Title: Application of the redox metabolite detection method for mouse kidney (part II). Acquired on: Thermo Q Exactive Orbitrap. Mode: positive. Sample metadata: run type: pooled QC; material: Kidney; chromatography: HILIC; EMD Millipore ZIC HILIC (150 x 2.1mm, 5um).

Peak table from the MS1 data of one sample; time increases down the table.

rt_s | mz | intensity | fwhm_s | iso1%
56 | 654.567 | 3.9e4 | 19 | -
56 | 408.369 | 3.5e4 | 12 | -
58 | 74.093 | 2.3e5 | 6 | -
58 | 148.025 | 5.9e4 | 57 | -
58 | 115.112 | 5.6e4 | 64 | -
58 | 239.128 | 5.4e4 | 87 | -
58 | 290.269 | 4.4e4 | 10 | -
58 | 373.070 | 4.1e4 | 24 | -
58 | 221.138 | 3.7e4 | 9 | -
58 | 296.207 | 3.7e4 | 12 | -
58 | 217.107 | 3.5e4 | 13 | -
59 | 123.117 | 6.3e4 | 91 | -
59 | 144.175 | 5.8e4 | 87 | -
59 | 250.086 | 5.6e4 | 72 | -
59 | 91.054 | 4.8e4 | 57 | -
59 | 313.176 | 3.3e4 | 15 | -
61 | 127.112 | 5.2e4 | 66 | -
61 | 164.136 | 4.2e4 | 27 | -
61 | 229.216 | 4.1e4 | 40 | -
61 | 260.907 | 4.0e4 | 45 | -
64 | 163.112 | 4.1e4 | 45 | -
64 | 139.018 | 3.7e4 | 9 | -
65 | 257.153 | 4.5e4 | 45 | -
67 | 203.143 | 3.9e4 | 27 | -
67 | 315.253 | 3.8e4 | 27 | -
68 | 168.946 | 7.3e4 | 96 | -
68 | 380.337 | 5.0e4 | 45 | -
68 | 193.002 | 4.4e4 | 45 | -
68 | 133.101 | 3.3e4 | 12 | -
70 | 130.154 | 4.5e4 | 31 | -
70 | 179.043 | 4.0e4 | 13 | -
71 | 400.306 | 4.4e4 | 10 | -
71 | 422.338 | 3.9e4 | 6 | -
73 | 111.117 | 4.7e4 | 37 | -
77 | 238.180 | 5.3e4 | 51 | -
77 | 186.185 | 5.0e4 | 36 | -
77 | 254.175 | 4.8e4 | 54 | -
77 | 234.134 | 4.0e4 | 22 | -
77 | 288.253 | 3.9e4 | 19 | -
77 | 282.889 | 3.7e4 | 18 | -
